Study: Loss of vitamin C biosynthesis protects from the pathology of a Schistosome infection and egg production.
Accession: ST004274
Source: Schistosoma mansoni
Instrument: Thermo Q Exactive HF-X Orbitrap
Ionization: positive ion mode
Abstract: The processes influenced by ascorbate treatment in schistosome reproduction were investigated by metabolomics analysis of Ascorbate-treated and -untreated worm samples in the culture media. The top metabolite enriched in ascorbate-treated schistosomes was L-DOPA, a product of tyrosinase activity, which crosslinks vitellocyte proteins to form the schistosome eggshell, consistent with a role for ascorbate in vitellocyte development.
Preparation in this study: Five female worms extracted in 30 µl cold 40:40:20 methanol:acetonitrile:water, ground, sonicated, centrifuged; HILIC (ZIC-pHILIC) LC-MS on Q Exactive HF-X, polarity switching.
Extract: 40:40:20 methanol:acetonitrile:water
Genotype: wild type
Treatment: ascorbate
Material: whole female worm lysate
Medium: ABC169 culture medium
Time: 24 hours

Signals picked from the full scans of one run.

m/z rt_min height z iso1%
154.044 11.47 7.6e4 - -
279.092 11.47 7.3e4 - -
214.098 11.47 6.2e4 - -
156.073 11.49 9.1e4 - -
95.085 11.49 8.7e4 - -
567.960 11.51 1.3e5 - -
167.048 11.51 7.8e4 - -
586.991 11.53 8.4e5 1 20
181.028 11.53 8.2e5 - -
545.966 11.53 6.6e5 1 20
567.947 11.53 1.8e5 - -
152.056 11.53 1.3e5 - -
714.640 11.53 1.2e5 - -
585.958 11.53 1.2e5 - -
857.469 11.53 1.1e5 - -
222.054 11.53 9.5e4 - -
113.090 11.53 9.5e4 - -
583.922 11.53 9.3e4 - -
333.168 11.53 8.0e4 - -
155.081 11.53 7.8e4 - -
272.017 11.53 7.0e4 - -
185.092 11.53 6.5e4 - -
257.149 11.53 6.2e4 - -
189.073 11.53 5.8e4 - -
213.094 11.53 4.8e4 - -
563.976 11.55 4.6e5 1 25
118.084 11.55 1.8e5 - -
777.651 11.55 8.2e4 - -
583.935 11.55 6.8e4 - -
139.050 11.55 6.6e4 - -
190.107 11.55 6.3e4 - -
354.284 11.55 6.3e4 - -
545.978 11.57 4.2e5 - -
714.889 11.57 1.4e5 - -
926.513 11.57 1.0e5 - -
127.123 11.57 9.2e4 - -
779.791 11.57 8.0e4 - -
104.992 11.59 8.8e4 - -
643.941 11.59 7.3e4 - -
325.160 11.60 2.1e5 - -
588.990 11.60 1.1e5 - -
714.473 11.60 7.6e4 2 114
768.968 11.60 6.7e4 - -
857.573 11.60 6.3e4 - -
360.218 11.62 1.7e5 - -
193.133 11.62 1.0e5 - -
590.424 11.62 9.9e4 - -
114.073 11.62 7.6e4 - -
81.070 11.62 7.5e4 - -
331.044 11.62 7.0e4 - -
547.964 11.62 7.0e4 - -
405.198 11.62 6.7e4 - -
330.072 11.62 5.9e4 - -
464.080 11.64 5.9e5 1 16
166.051 11.64 5.9e4 - -
458.222 11.64 5.3e4 - -
486.062 11.66 1.1e5 - -
382.043 11.66 6.9e4 - -
465.142 11.66 5.9e4 - -
143.039 11.70 5.6e4 - -
105.074 11.72 7.5e4 - -
225.401 11.72 6.6e4 - -
90.055 11.74 2.1e6 - -
160.901 11.74 1.1e5 - -
194.081 11.74 8.4e4 - -
111.044 11.74 7.2e4 - -
317.933 11.74 3.7e4 - -
468.853 11.76 7.6e4 - -
640.043 11.76 6.9e4 - -
82.052 11.76 6.7e4 - -
72.044 11.78 8.7e4 - -
88.076 11.80 2.2e6 - -
405.008 11.80 1.5e5 - -
598.066 11.80 9.4e4 - -
136.086 11.80 9.2e4 - -
87.044 11.80 7.9e4 - -
118.065 11.80 7.1e4 - -
212.164 11.80 5.8e4 - -
87.055 11.80 5.5e4 - -
199.039 11.82 6.2e4 - -
239.148 11.82 6.2e4 - -
139.050 11.82 4.9e4 - -
156.080 11.84 1.0e5 - -
156.040 11.84 8.2e4 - -
779.790 11.84 6.3e4 - -
142.086 11.84 5.7e4 - -
200.128 11.84 4.9e4 - -
390.876 11.86 1.0e5 - -
351.937 11.86 1.0e5 - -
177.102 11.86 9.2e4 - -
143.081 11.86 7.4e4 - -
193.001 11.86 7.3e4 - -
431.084 11.86 7.1e4 - -
167.081 11.86 6.6e4 - -
154.044 11.86 6.1e4 - -
202.107 11.86 6.0e4 - -
76.076 11.86 6.0e4 - -
228.231 11.86 5.7e4 - -
156.114 11.87 5.8e4 - -
109.101 11.89 7.0e4 - -
236.149 11.89 4.8e4 - -
348.069 11.89 4.6e4 - -
118.110 11.91 9.0e4 - -
132.076 11.91 5.6e4 - -
346.981 11.91 3.8e4 - -
157.097 11.91 3.7e4 - -
137.065 11.93 6.1e4 - -
147.113 11.95 2.0e6 - -
156.041 11.95 8.1e4 - -
204.995 11.95 6.5e4 - -
170.096 11.95 6.0e4 - -
206.077 11.95 5.4e4 - -
212.164 11.95 4.8e4 - -
452.879 11.97 1.3e5 - -
279.092 11.97 7.8e4 - -
298.186 11.97 6.5e4 - -
365.206 11.97 5.4e4 - -
149.071 11.97 4.6e4 - -
199.107 11.97 4.5e4 - -
148.096 11.99 7.9e4 - -
94.929 11.99 6.7e4 - -
391.283 11.99 5.8e4 - -
122.056 11.99 4.7e4 - -
128.081 12.01 9.4e4 - -
390.958 12.01 6.7e4 - -
145.133 12.03 8.5e4 - -
167.048 12.03 8.3e4 - -
405.198 12.03 7.7e4 - -
123.080 12.03 6.3e4 - -
118.089 12.05 9.9e4 - -
97.028 12.07 9.9e4 - -
82.065 12.09 7.1e4 - -
191.076 12.11 5.7e5 - -
359.163 12.11 8.5e4 - -
769.331 12.11 6.4e4 - -
189.073 12.11 5.7e4 - -
129.102 12.13 3.9e5 - -
102.091 12.13 2.1e5 - -
207.050 12.13 2.1e5 - -
385.027 12.13 1.4e5 - -
214.099 12.13 1.3e5 - -
280.983 12.13 1.1e5 - -
195.122 12.13 9.7e4 - -
213.159 12.13 9.6e4 - -
213.123 12.13 9.0e4 - -
358.200 12.14 5.5e5 1 21
225.398 12.14 1.5e5 - -
270.147 12.14 9.3e4 - -
148.109 12.14 9.2e4 - -
143.081 12.14 8.0e4 - -
117.102 12.14 7.0e4 - -
212.076 12.14 6.3e4 - -
169.094 12.16 2.1e5 - -
212.038 12.16 1.2e5 - -
502.997 12.16 8.3e4 - -
714.641 12.16 8.3e4 - -
185.092 12.16 6.2e4 - -
147.079 12.18 2.4e5 - -
363.045 12.18 1.6e5 - -
130.089 12.18 1.2e5 - -
423.181 12.18 9.6e4 - -
91.058 12.18 6.3e4 - -
168.068 12.18 5.9e4 - -
162.112 12.20 2.4e5 - -
147.146 12.20 2.3e5 - -
458.346 12.20 1.9e5 - -
327.079 12.20 1.7e5 - -
104.992 12.20 9.5e4 - -
84.082 12.20 8.9e4 - -
93.045 12.20 7.9e4 - -
348.069 12.20 5.4e4 - -
234.076 12.22 8.0e5 1 8
250.050 12.22 5.1e5 - -
147.109 12.22 2.9e5 - -
333.168 12.22 1.1e5 - -
130.083 12.22 1.1e5 - -
252.144 12.22 9.5e4 - -
167.048 12.24 6.1e4 - -
247.165 12.26 5.1e5 - -
239.105 12.26 2.2e5 - -
212.100 12.26 1.6e5 - -
258.109 12.26 1.5e5 - -
124.039 12.26 9.0e4 - -
365.206 12.26 8.6e4 - -
193.133 12.26 8.5e4 - -
132.076 12.26 6.9e4 - -
122.106 12.26 5.2e4 - -
212.101 12.28 2.2e5 - -
481.015 12.28 9.8e4 - -
431.084 12.28 8.8e4 - -
136.086 12.28 6.1e4 - -
446.119 12.30 2.5e5 - -
199.180 12.30 1.8e5 - -
105.042 12.30 1.3e5 - -
112.075 12.30 1.3e5 - -
266.161 12.30 1.1e5 - -
88.021 12.30 9.2e4 - -
403.179 12.30 7.6e4 - -
105.074 12.30 5.9e4 - -
246.181 12.32 3.0e5 - -
